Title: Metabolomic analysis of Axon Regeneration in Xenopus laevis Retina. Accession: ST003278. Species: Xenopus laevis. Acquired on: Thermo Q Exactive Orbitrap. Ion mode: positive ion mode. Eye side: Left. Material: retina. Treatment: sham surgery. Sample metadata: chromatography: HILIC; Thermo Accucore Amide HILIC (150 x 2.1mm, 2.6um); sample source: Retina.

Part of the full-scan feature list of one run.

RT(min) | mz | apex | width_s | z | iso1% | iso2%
3.27 | 226.9509 | 1.3e5 | 7 | - | - | -
3.27 | 167.0633 | 1.3e5 | 7 | - | - | -
3.27 | 118.0862 | 1.3e5 | 7 | - | - | -
3.27 | 380.2126 | 1.3e5 | 7 | 1 | 34 | -
3.27 | 641.3644 | 1.2e5 | 7 | 1 | 32 | -
3.27 | 597.3382 | 1.2e5 | 7 | 1 | 34 | -
3.27 | 219.1486 | 1.2e5 | 7 | - | - | -
3.27 | 153.1383 | 1.2e5 | 7 | - | - | -
3.27 | 279.0831 | 1.2e5 | 7 | 1 | 19 | -
3.27 | 685.3904 | 1.1e5 | 4 | 1 | 31 | -
3.27 | 338.1486 | 1.0e5 | 7 | - | - | -
3.27 | 87.0921 | 1.0e5 | 4 | - | - | -
3.27 | 790.6046 | 9.5e4 | 8 | 1 | 35 | -
3.27 | 132.0030 | 9.4e4 | 6 | - | - | -
3.27 | 553.3122 | 9.3e4 | 7 | 1 | 23 | -
3.27 | 371.0912 | 9.2e4 | 7 | 1 | 28 | -
3.27 | 85.0764 | 9.2e4 | 17 | - | - | -
3.27 | 828.5498 | 8.9e4 | 4 | 1 | 50 | -
3.27 | 261.1302 | 8.7e4 | 7 | - | - | -
3.27 | 348.3250 | 8.6e4 | 5 | - | - | -
3.33 | 97.0763 | 2.2e5 | 4 | - | - | -
3.34 | 202.1795 | 5.3e5 | 4 | - | - | -
3.41 | 202.1795 | 7.6e5 | 4 | - | - | -
3.45 | 137.0455 | 8.2e5 | 4 | - | - | -
3.45 | 246.2057 | 8.2e5 | 4 | 1 | 12 | -
3.45 | 158.1536 | 6.9e5 | 5 | 1 | 10 | -
3.45 | 279.0925 | 6.9e5 | 6 | 1 | 18 | -
3.45 | 168.1127 | 6.6e5 | 4 | 1 | 8 | -
3.45 | 83.0608 | 4.7e5 | 8 | - | - | -
3.45 | 196.1440 | 4.7e5 | 4 | 1 | 10 | -
3.45 | 118.1226 | 4.6e5 | 5 | 1 | 6 | -
3.45 | 298.3096 | 4.2e5 | 4 | - | - | -
3.45 | 337.1453 | 3.9e5 | 4 | 1 | 28 | -
3.45 | 125.1072 | 3.8e5 | 6 | 1 | 8 | -
3.45 | 141.1019 | 3.3e5 | 4 | 1 | 7 | -
3.45 | 144.9818 | 3.2e5 | 4 | - | - | -
3.45 | 599.3887 | 3.1e5 | 6 | 1 | 35 | -
3.45 | 304.2989 | 3.1e5 | 4 | 1 | 21 | -
3.45 | 97.0763 | 2.8e5 | 7 | - | - | -
3.45 | 360.3613 | 2.8e5 | 6 | 1 | 27 | -
3.45 | 182.1284 | 2.6e5 | 6 | 1 | 12 | -
3.45 | 146.1172 | 2.6e5 | 4 | - | - | -
3.45 | 132.1017 | 2.3e5 | 4 | - | - | -
3.45 | 391.1921 | 2.3e5 | 4 | 1 | 23 | -
3.45 | 300.3252 | 2.0e5 | 4 | - | - | -
3.45 | 256.2991 | 1.9e5 | 4 | 1 | 20 | -
3.45 | 141.1383 | 1.9e5 | 6 | 1 | 10 | -
3.45 | 182.1032 | 1.8e5 | 4 | - | - | -
3.45 | 273.1664 | 1.7e5 | 4 | - | - | -
3.45 | 169.1331 | 1.7e5 | 4 | - | - | -
3.45 | 224.1751 | 1.6e5 | 6 | - | - | -
3.45 | 635.3651 | 1.6e5 | 5 | 1 | 36 | 27
3.45 | 205.0789 | 1.6e5 | 6 | - | - | -
3.45 | 79.9902 | 1.6e5 | 6 | - | - | -
3.45 | 324.1502 | 1.5e5 | 6 | - | - | -
3.45 | 139.1226 | 1.5e5 | 7 | - | - | -
3.45 | 352.1814 | 1.5e5 | 6 | 1 | 25 | -
3.45 | 217.1041 | 1.4e5 | 4 | - | - | -
3.45 | 129.1021 | 1.3e5 | 6 | - | - | -
3.45 | 146.9800 | 1.2e5 | 4 | - | - | -
3.45 | 130.1588 | 1.2e5 | 6 | 1 | 11 | -
3.45 | 226.9509 | 1.2e5 | 4 | - | - | -
3.45 | 118.0862 | 1.2e5 | 4 | - | - | -
3.45 | 734.5684 | 1.2e5 | 15 | 1 | 45 | -
3.45 | 178.0719 | 1.1e5 | 6 | - | - | -
3.45 | 194.1283 | 1.1e5 | 6 | - | - | -
3.45 | 389.1765 | 1.1e5 | 4 | 1 | 23 | -
3.45 | 159.0274 | 9.8e4 | 4 | - | - | -
3.45 | 300.2008 | 9.6e4 | 6 | - | - | -
3.45 | 230.1646 | 9.4e4 | 6 | - | - | -
3.45 | 555.3624 | 9.2e4 | 6 | 1 | 25 | -
3.45 | 175.0013 | 8.7e4 | 4 | - | - | -
3.55 | 168.1127 | 8.2e5 | 5 | 1 | 9 | -
3.55 | 137.0455 | 7.6e5 | 5 | - | - | -
3.55 | 88.1125 | 7.0e5 | 4 | - | - | -
3.55 | 196.1439 | 6.5e5 | 6 | 1 | 11 | -
3.55 | 79.9902 | 6.4e5 | 4 | - | - | -
3.55 | 285.3337 | 5.7e5 | 4 | 1 | 9 | -
3.55 | 118.1226 | 5.6e5 | 6 | 1 | 6 | -
3.55 | 298.3096 | 5.5e5 | 5 | 1 | 17 | -
3.55 | 279.0925 | 5.2e5 | 6 | 1 | 15 | -
3.55 | 158.1536 | 5.2e5 | 5 | 1 | 12 | -
3.55 | 97.0763 | 5.0e5 | 4 | 1 | 4 | -
3.55 | 337.1453 | 4.8e5 | 5 | 1 | 19 | -
3.55 | 144.9818 | 4.6e5 | 5 | - | - | -
3.55 | 141.1019 | 4.1e5 | 5 | 1 | 9 | -
3.55 | 125.1072 | 4.0e5 | 6 | 1 | 7 | -
3.55 | 304.2990 | 4.0e5 | 5 | 1 | 22 | -
3.55 | 353.1443 | 4.0e5 | 5 | 1 | 26 | -
3.55 | 263.0881 | 3.9e5 | 5 | 1 | 20 | -
3.55 | 146.1172 | 3.9e5 | 4 | - | - | -
3.55 | 87.1002 | 3.8e5 | 4 | - | - | -
3.55 | 167.1539 | 3.7e5 | 4 | - | - | -
3.55 | 182.1284 | 3.5e5 | 5 | 1 | 8 | -
3.55 | 360.3613 | 3.5e5 | 5 | 1 | 25 | -
3.55 | 132.1017 | 3.4e5 | 5 | - | - | -
3.55 | 282.3147 | 3.4e5 | 4 | - | - | -
3.55 | 599.3888 | 3.3e5 | 5 | 1 | 31 | 7
3.55 | 114.0662 | 3.0e5 | 5 | 1 | 9 | -
3.55 | 95.0607 | 2.9e5 | 4 | - | - | -
3.55 | 300.3252 | 2.8e5 | 4 | - | - | -
3.55 | 337.2395 | 2.7e5 | 6 | 1 | 10 | -
3.55 | 256.2991 | 2.6e5 | 4 | - | - | -
3.55 | 169.1331 | 2.3e5 | 5 | - | - | -
3.55 | 146.9800 | 2.2e5 | 5 | - | - | -
3.55 | 224.1751 | 2.1e5 | 6 | 1 | 11 | -
3.55 | 141.1383 | 2.1e5 | 6 | - | - | -
3.55 | 116.1070 | 2.0e5 | 5 | - | - | -
3.55 | 85.0765 | 1.9e5 | 4 | - | - | -
3.55 | 153.1019 | 1.9e5 | 6 | - | - | -
3.55 | 202.1777 | 1.8e5 | 6 | - | - | -
3.55 | 167.1175 | 1.8e5 | 5 | - | - | -
3.55 | 118.0862 | 1.8e5 | 4 | - | - | -
3.55 | 100.1123 | 1.7e5 | 4 | - | - | -
3.55 | 277.1133 | 1.7e5 | 5 | 1 | 19 | -
3.55 | 273.1664 | 1.7e5 | 5 | - | - | -
3.55 | 635.3651 | 1.7e5 | 5 | 1 | 37 | -
3.55 | 210.1483 | 1.6e5 | 5 | - | - | -
3.55 | 391.1921 | 1.6e5 | 6 | 1 | 30 | -
3.55 | 217.1041 | 1.6e5 | 5 | - | - | -
3.55 | 226.9508 | 1.6e5 | 5 | - | - | -
3.55 | 129.1021 | 1.6e5 | 5 | - | - | -
3.55 | 194.1283 | 1.5e5 | 6 | - | - | -
3.55 | 414.3353 | 1.5e5 | 6 | 1 | 31 | -
3.55 | 205.0789 | 1.5e5 | 5 | - | - | -
3.55 | 248.2213 | 1.4e5 | 5 | - | - | -
3.55 | 81.0452 | 1.4e5 | 6 | - | - | -
3.55 | 182.1032 | 1.3e5 | 5 | - | - | -
3.55 | 346.3095 | 1.3e5 | 5 | 1 | 26 | -
3.55 | 597.3383 | 1.3e5 | 5 | 1 | 29 | -
3.55 | 123.0790 | 1.2e5 | 6 | - | - | -
3.55 | 127.1228 | 1.2e5 | 5 | - | - | -
3.55 | 641.3644 | 1.2e5 | 5 | 1 | 34 | -
3.55 | 296.2939 | 1.2e5 | 5 | 1 | 22 | -
3.55 | 230.1645 | 1.2e5 | 6 | 1 | 9 | -
3.55 | 130.1588 | 1.1e5 | 5 | - | - | -
3.55 | 115.0866 | 1.1e5 | 6 | - | - | -
3.55 | 126.1276 | 1.1e5 | 4 | - | - | -
3.55 | 178.1433 | 1.0e5 | 5 | - | - | -
3.55 | 316.2109 | 1.0e5 | 6 | 1 | 20 | -
3.55 | 305.1561 | 1.0e5 | 5 | - | - | -
3.55 | 123.0916 | 1.0e5 | 6 | - | - | -
3.55 | 388.2528 | 1.0e5 | 6 | 1 | 17 | -
3.55 | 300.2008 | 9.9e4 | 6 | 1 | 10 | -
3.55 | 548.2732 | 9.7e4 | 6 | 1 | 35 | -
3.55 | 878.5667 | 9.7e4 | 5 | - | - | -
3.55 | 153.1382 | 9.5e4 | 6 | - | - | -
3.55 | 206.1745 | 9.3e4 | 5 | - | - | -
3.55 | 553.3120 | 9.3e4 | 5 | 1 | 14 | -
3.55 | 261.1302 | 9.1e4 | 4 | - | - | -
3.55 | 488.3569 | 9.1e4 | 6 | 1 | 38 | -
3.55 | 312.2887 | 9.0e4 | 4 | - | - | -
3.55 | 159.0274 | 9.0e4 | 6 | - | - | -
3.55 | 114.1044 | 8.7e4 | 6 | - | - | -
3.55 | 154.0719 | 8.6e4 | 6 | - | - | -
3.55 | 87.0920 | 8.6e4 | 6 | - | - | -
3.59 | 626.3909 | 1.9e5 | 9 | 1 | 25 | 9
3.59 | 590.3198 | 1.1e5 | 5 | 1 | 23 | -
3.61 | 544.3379 | 1.3e5 | 10 | 1 | 37 | -
3.61 | 523.3572 | 1.3e5 | 26 | - | - | -
3.61 | 542.3223 | 1.2e5 | 9 | - | - | -
3.62 | 104.1071 | 8.9e5 | 4 | - | - | -
3.76 | 104.1071 | 5.8e5 | 4 | - | - | -
3.80 | 86.0968 | 9.1e5 | 5 | 1 | 5 | -
3.80 | 135.0913 | 5.8e5 | 12 | - | - | -
3.80 | 102.1279 | 5.4e5 | 4 | - | - | -
3.80 | 83.0608 | 5.0e5 | 4 | 1 | 4 | -
3.80 | 522.3538 | 4.7e5 | 26 | - | - | -
3.80 | 284.3302 | 4.2e5 | 4 | 1 | 20 | -
3.80 | 105.0424 | 3.7e5 | 4 | 1 | 4 | -
3.80 | 496.3381 | 2.6e5 | 19 | 1 | 27 | 5
3.80 | 494.3225 | 2.5e5 | 20 | 1 | 29 | -
3.80 | 414.3352 | 2.5e5 | 4 | 1 | 26 | -
3.80 | 332.3299 | 2.1e5 | 5 | 1 | 25 | -
3.80 | 79.9901 | 1.1e5 | 3 | - | - | -
3.80 | 144.9818 | 1.1e5 | 4 | - | - | -
3.80 | 102.0915 | 1.1e5 | 4 | 1 | 5 | -
3.83 | 86.0968 | 1.5e5 | 8 | - | - | -
3.89 | 74.0969 | 3.1e5 | 9 | - | - | -
3.94 | 74.0969 | 4.5e5 | 5 | 1 | 6 | -
3.94 | 135.0913 | 2.9e5 | 7 | - | - | -
3.94 | 284.3302 | 2.8e5 | 6 | 1 | 19 | -
3.96 | 152.0563 | 1.4e5 | 6 | 1 | 5 | -
3.97 | 86.0968 | 5.5e5 | 3 | 1 | 5 | -
3.97 | 102.1279 | 3.8e5 | 7 | - | - | -
3.97 | 83.0608 | 3.4e5 | 4 | 1 | 4 | -
3.97 | 105.0424 | 2.3e5 | 4 | 1 | 4 | -
4.02 | 74.0969 | 3.1e5 | 5 | - | - | -
4.04 | 414.3353 | 4.2e5 | 4 | 1 | 28 | 4
4.13 | 414.3354 | 4.2e5 | 4 | 1 | 30 | 4
4.13 | 284.3303 | 3.1e5 | 4 | 1 | 21 | 2
4.13 | 152.0563 | 1.5e5 | 4 | - | - | -
4.13 | 332.3301 | 1.4e5 | 4 | 1 | 26 | -
4.13 | 521.3337 | 9.2e4 | 4 | 1 | 24 | 27
4.20 | 414.3354 | 3.0e5 | 4 | 1 | 28 | -
4.20 | 86.0968 | 2.6e5 | 6 | 1 | 5 | -
4.20 | 284.3303 | 2.4e5 | 6 | 1 | 19 | -
4.20 | 332.3300 | 1.3e5 | 6 | 1 | 28 | -
4.23 | 105.1104 | 4.3e5 | 4 | - | - | -
4.32 | 243.1827 | 7.5e5 | 6 | 1 | 10 | 31
4.32 | 83.0608 | 1.0e5 | 3 | - | - | -
4.43 | 105.1104 | 6.9e5 | 3 | 1 | 2 | -
4.43 | 414.3353 | 2.1e5 | 9 | 1 | 33 | -
4.43 | 105.0424 | 1.8e5 | 5 | 1 | 4 | -
4.53 | 414.3351 | 3.3e5 | 4 | 1 | 26 | 4
4.53 | 284.3301 | 2.2e5 | 4 | 1 | 20 | 2
4.53 | 113.1073 | 1.3e5 | 3 | 1 | 8 | -
4.53 | 332.3299 | 1.1e5 | 4 | 1 | 25 | -
4.58 | 74.0969 | 2.0e5 | 10 | - | - | -
4.58 | 83.0608 | 1.0e5 | 7 | - | - | -
4.60 | 105.1105 | 3.2e5 | 4 | - | - | -
4.64 | 86.0968 | 2.3e5 | 6 | - | - | -
4.64 | 105.0425 | 2.0e5 | 7 | - | - | -
4.74 | 74.0969 | 2.7e5 | 3 | - | - | -
4.74 | 105.0424 | 2.5e5 | 7 | 1 | 5 | -
4.74 | 86.0968 | 2.1e5 | 3 | - | - | -
4.74 | 83.0608 | 8.7e4 | 4 | 1 | 4 | -
4.76 | 113.1073 | 1.4e5 | 5 | 1 | 14 | -
4.79 | 414.3353 | 3.3e5 | 6 | 1 | 30 | 3
4.79 | 284.3302 | 2.6e5 | 5 | 1 | 21 | 2
4.79 | 202.1795 | 1.1e5 | 6 | 1 | 11 | -
4.79 | 332.3300 | 1.0e5 | 6 | 1 | 23 | -
4.93 | 414.3353 | 4.9e5 | 5 | 1 | 31 | 4
4.93 | 284.3302 | 4.0e5 | 5 | 1 | 20 | -
4.93 | 202.1796 | 2.0e5 | 5 | 1 | 13 | -
4.93 | 332.3300 | 1.5e5 | 5 | 1 | 23 | -
4.93 | 102.1279 | 1.4e5 | 4 | 1 | 7 | -
4.93 | 203.2225 | 1.0e5 | 5 | 1 | 10 | -
4.93 | 132.1016 | 8.6e4 | 4 | 1 | 5 | -
4.95 | 105.0424 | 9.2e5 | 3 | 1 | 4 | -
4.95 | 113.1073 | 7.5e5 | 4 | 1 | 7 | -
4.95 | 74.0969 | 5.6e5 | 4 | 1 | 4 | -
4.95 | 111.0917 | 2.2e5 | 3 | 1 | 7 | -
4.95 | 83.0608 | 1.7e5 | 3 | - | - | -
4.95 | 102.0915 | 1.7e5 | 3 | - | - | -
4.95 | 79.9902 | 9.3e4 | 3 | - | - | -
5.05 | 79.9901 | 6.6e5 | 4 | 1 | 2 | 8
5.05 | 86.0968 | 3.6e5 | 4 | 1 | 6 | -
5.05 | 105.0424 | 3.3e5 | 4 | 1 | 4 | -
5.05 | 105.1104 | 3.2e5 | 4 | 1 | 2 | -
5.05 | 203.2224 | 2.1e5 | 4 | 1 | 11 | -
5.05 | 414.3351 | 1.9e5 | 4 | 1 | 28 | 3
5.05 | 284.3301 | 1.8e5 | 4 | 1 | 18 | -
5.05 | 113.1073 | 1.6e5 | 4 | 1 | 7 | -
5.05 | 138.1217 | 1.0e5 | 4 | 1 | 5 | -
5.05 | 83.0608 | 1.0e5 | 4 | - | - | -
5.05 | 102.0915 | 9.3e4 | 4 | - | - | -
5.19 | 79.9901 | 1.0e5 | 4 | - | - | -
5.46 | 104.1071 | 4.8e5 | 4 | - | - | -
5.47 | 104.1071 | 5.6e5 | 3 | 1 | 12 | -
5.47 | 105.0425 | 8.9e4 | 8 | - | - | -
5.51 | 79.9902 | 1.2e5 | 6 | - | - | -
5.63 | 105.0424 | 4.4e5 | 5 | 1 | 7 | -
5.65 | 79.9901 | 4.1e5 | 3 | 1 | 2 | 8
5.65 | 86.0968 | 1.6e5 | 4 | 1 | 7 | -
5.65 | 105.1105 | 1.6e5 | 4 | 1 | 3 | -
5.65 | 203.2225 | 1.1e5 | 4 | 1 | 12 | -
5.67 | 104.1071 | 5.4e5 | 3 | - | - | -
5.67 | 79.9902 | 8.6e4 | 5 | 1 | 9 | 39
5.77 | 104.1071 | 6.9e5 | 5 | 1 | 5 | -
5.77 | 203.2225 | 1.0e5 | 5 | - | - | -
5.79 | 79.9902 | 9.4e4 | 7 | - | - | -
5.80 | 104.1071 | 6.4e5 | 9 | 1 | 1 | -
5.87 | 105.0424 | 1.6e5 | 4 | - | - | -
5.91 | 79.9902 | 9.8e4 | 5 | - | - | -
5.98 | 104.1071 | 6.5e5 | 4 | 1 | 8 | -
5.98 | 105.0424 | 1.8e5 | 4 | - | - | -
6.01 | 105.0425 | 2.3e5 | 10 | 1 | 9 | -
6.03 | 79.9902 | 1.8e5 | 3 | 1 | 3 | 9
6.03 | 86.0968 | 9.0e4 | 4 | 1 | 6 | -
6.03 | 105.1105 | 9.0e4 | 4 | - | - | -
6.08 | 154.0583 | 9.4e4 | 6 | 1 | 4 | -
6.12 | 132.0765 | 1.7e5 | 9 | 1 | 5 | -
6.12 | 113.1074 | 1.2e5 | 9 | 1 | 6 | -
6.17 | 74.0969 | 1.2e5 | 4 | 1 | 5 | -
6.21 | 104.1071 | 2.5e5 | 4 | - | - | -
6.24 | 105.1105 | 1.7e5 | 4 | - | - | -
6.24 | 113.1074 | 1.3e5 | 3 | - | - | -
6.29 | 113.1073 | 2.2e5 | 4 | 1 | 6 | -
6.29 | 105.1105 | 2.0e5 | 6 | 1 | 4 | -
6.29 | 154.0583 | 1.3e5 | 5 | 1 | 5 | -
6.29 | 102.0915 | 1.2e5 | 5 | 1 | 5 | -
6.43 | 104.1071 | 5.6e5 | 5 | - | - | -
6.47 | 113.1073 | 3.2e5 | 6 | 1 | 7 | -
6.47 | 162.1120 | 2.0e5 | 4 | 1 | 8 | -
6.47 | 132.0765 | 1.8e5 | 4 | 1 | 4 | -
6.47 | 154.0583 | 1.0e5 | 4 | - | - | -
6.47 | 284.3302 | 9.5e4 | 4 | 1 | 22 | -
6.50 | 74.0969 | 1.1e5 | 6 | - | - | -
6.50 | 79.9902 | 8.9e4 | 5 | - | - | -
6.61 | 105.0424 | 4.7e5 | 4 | 1 | 4 | -
6.61 | 113.1073 | 2.8e5 | 3 | 1 | 7 | -
6.61 | 74.0969 | 2.1e5 | 3 | 1 | 5 | -
6.61 | 79.9902 | 1.4e5 | 3 | 1 | 3 | 10
6.61 | 86.0968 | 1.1e5 | 4 | 1 | 6 | -
6.61 | 102.0915 | 1.0e5 | 3 | 1 | 7 | -
6.61 | 162.1120 | 8.6e4 | 3 | 1 | 8 | -
6.62 | 105.1105 | 1.2e5 | 4 | 1 | 4 | -
6.75 | 83.0608 | 8.7e4 | 4 | - | - | -
6.82 | 79.9902 | 2.2e5 | 4 | 1 | 3 | 6
6.82 | 86.0968 | 1.7e5 | 4 | 1 | 6 | -
6.82 | 102.0915 | 1.7e5 | 3 | 1 | 5 | 3
6.82 | 83.0608 | 1.2e5 | 3 | - | - | -
6.82 | 102.1279 | 1.0e5 | 4 | 1 | 6 | -
6.94 | 113.1074 | 2.3e5 | 4 | - | - | -
6.94 | 79.9902 | 1.3e5 | 3 | - | - | -
6.94 | 86.0968 | 1.2e5 | 3 | - | - | -
7.03 | 79.9902 | 1.1e5 | 5 | 1 | 6 | 22
7.04 | 113.1073 | 5.7e5 | 4 | 1 | 8 | -
7.04 | 74.0969 | 5.2e5 | 3 | 1 | 4 | -
7.04 | 86.0968 | 2.2e5 | 4 | 1 | 5 | -
7.04 | 102.0915 | 2.1e5 | 4 | 1 | 6 | 2
7.04 | 83.0608 | 1.6e5 | 3 | - | - | -
7.04 | 284.3302 | 1.3e5 | 4 | 1 | 22 | 2
7.04 | 102.1279 | 1.3e5 | 4 | 1 | 6 | -
7.04 | 111.0917 | 1.2e5 | 4 | 1 | 7 | -
7.04 | 273.1663 | 8.9e4 | 5 | 1 | 13 | -
7.15 | 74.0969 | 3.2e5 | 4 | 1 | 5 | -
7.15 | 79.9902 | 1.3e5 | 3 | - | - | -
7.18 | 105.0424 | 1.8e5 | 5 | - | - | -
7.25 | 74.0969 | 1.5e5 | 4 | - | - | -
7.27 | 104.1071 | 5.9e5 | 5 | 1 | 13 | -
7.32 | 79.9901 | 1.5e5 | 3 | 1 | 2 | 9
7.34 | 113.1073 | 5.3e5 | 6 | - | - | -
7.34 | 102.0915 | 1.7e5 | 10 | 1 | 6 | 2
7.34 | 86.0968 | 1.4e5 | 10 | 1 | 6 | -
7.39 | 113.1073 | 4.9e5 | 4 | 1 | 8 | -
7.39 | 79.9902 | 1.3e5 | 7 | - | - | -
7.39 | 111.0917 | 1.1e5 | 8 | 1 | 7 | -
7.39 | 284.3302 | 9.3e4 | 7 | 1 | 22 | -
7.39 | 273.1662 | 9.1e4 | 7 | 1 | 12 | -
7.41 | 83.0608 | 9.4e4 | 6 | 1 | 5 | -
7.44 | 105.0424 | 5.3e5 | 3 | - | - | -
7.55 | 104.1071 | 5.9e5 | 3 | - | - | -
7.55 | 113.1073 | 2.2e5 | 3 | 1 | 11 | -
7.57 | 113.1073 | 3.4e5 | 8 | 1 | 7 | -
7.57 | 273.1663 | 1.1e5 | 5 | 1 | 12 | -
7.57 | 86.0968 | 8.6e4 | 7 | 1 | 6 | -
7.58 | 168.1491 | 1.4e5 | 3 | - | - | -
7.58 | 111.0917 | 1.1e5 | 7 | 1 | 7 | -
7.58 | 284.3302 | 1.1e5 | 4 | 1 | 20 | -
7.69 | 102.0915 | 1.7e5 | 6 | 1 | 6 | -
7.69 | 105.1105 | 1.6e5 | 4 | 1 | 3 | -
7.69 | 79.9902 | 1.4e5 | 4 | - | - | -
7.69 | 102.1279 | 9.4e4 | 4 | 1 | 7 | -
7.72 | 113.1074 | 3.0e5 | 4 | - | - | -
7.72 | 168.1491 | 1.0e5 | 5 | 1 | 9 | -
7.85 | 74.0969 | 1.0e5 | 7 | - | - | -
7.86 | 168.1491 | 1.5e5 | 3 | 1 | 11 | -
7.86 | 273.1663 | 9.3e4 | 4 | 1 | 11 | -
8.09 | 74.0969 | 2.6e5 | 4 | - | - | -
8.14 | 102.0915 | 5.8e5 | 3 | 1 | 5 | 1
8.14 | 105.1104 | 5.0e5 | 4 | 1 | 2 | -
8.14 | 86.0968 | 3.6e5 | 4 | 1 | 5 | -
8.14 | 79.9901 | 3.5e5 | 4 | 1 | 2 | 1
8.14 | 111.0917 | 3.1e5 | 4 | 1 | 6 | -
8.14 | 83.0608 | 2.6e5 | 4 | 1 | 4 | -
8.14 | 102.1279 | 2.2e5 | 4 | 1 | 7 | 6
8.14 | 168.1491 | 1.6e5 | 5 | 1 | 9 | -
8.14 | 273.1663 | 1.5e5 | 4 | 1 | 12 | -
8.14 | 284.3302 | 1.1e5 | 4 | 1 | 18 | -
8.18 | 105.0425 | 5.5e5 | 6 | 1 | 14 | -
8.30 | 113.1074 | 5.2e5 | 6 | 1 | 7 | -
8.30 | 105.0424 | 3.8e5 | 4 | - | - | -
8.30 | 168.1491 | 1.2e5 | 4 | 1 | 9 | -
8.30 | 273.1664 | 1.0e5 | 4 | 1 | 11 | -
8.30 | 79.9902 | 9.6e4 | 3 | - | - | -
8.35 | 102.0915 | 3.4e5 | 4 | 1 | 5 | -
8.35 | 105.1105 | 2.6e5 | 4 | 1 | 4 | -
8.35 | 79.9902 | 2.0e5 | 4 | - | - | -
8.35 | 86.0968 | 2.0e5 | 4 | 1 | 6 | -
8.35 | 111.0917 | 1.5e5 | 7 | - | - | -
8.35 | 102.1279 | 1.3e5 | 4 | 1 | 5 | -
8.35 | 83.0608 | 1.3e5 | 4 | - | - | -
8.42 | 102.0916 | 8.5e5 | 3 | 1 | 5 | 2
8.42 | 79.9902 | 5.6e5 | 4 | - | - | -
8.42 | 86.0968 | 5.3e5 | 4 | 1 | 5 | -
8.42 | 83.0608 | 4.7e5 | 4 | 1 | 4 | -
8.42 | 111.0918 | 3.7e5 | 4 | 1 | 6 | -
8.42 | 102.1280 | 3.5e5 | 4 | 1 | 6 | 7
8.42 | 273.1664 | 2.2e5 | 4 | - | - | -
8.42 | 168.1491 | 1.8e5 | 4 | 1 | 9 | -
8.42 | 284.3303 | 1.6e5 | 4 | 1 | 20 | -
8.42 | 192.0613 | 1.2e5 | 4 | 1 | 9 | -
8.42 | 168.1128 | 1.1e5 | 4 | - | - | -
8.42 | 313.1976 | 1.1e5 | 4 | - | - | -
8.42 | 106.0458 | 9.7e4 | 4 | - | - | -
8.42 | 217.1041 | 9.4e4 | 4 | - | - | -
8.42 | 255.1559 | 8.6e4 | 4 | - | - | -
8.42 | 85.0765 | 8.6e4 | 4 | - | - | -
8.47 | 74.0969 | 4.3e5 | 4 | - | - | -
8.47 | 105.1105 | 2.1e5 | 4 | - | - | -
8.53 | 102.0915 | 5.4e5 | 4 | - | - | -
8.53 | 86.0968 | 3.2e5 | 4 | - | - | -
8.53 | 79.9901 | 3.0e5 | 4 | - | - | -
8.53 | 83.0608 | 2.6e5 | 4 | - | - | -
8.53 | 111.0917 | 2.2e5 | 4 | - | - | -
8.53 | 273.1663 | 1.6e5 | 4 | 1 | 15 | -
8.53 | 97.0763 | 1.3e5 | 4 | - | - | -
8.53 | 192.0612 | 1.3e5 | 4 | 1 | 15 | 14
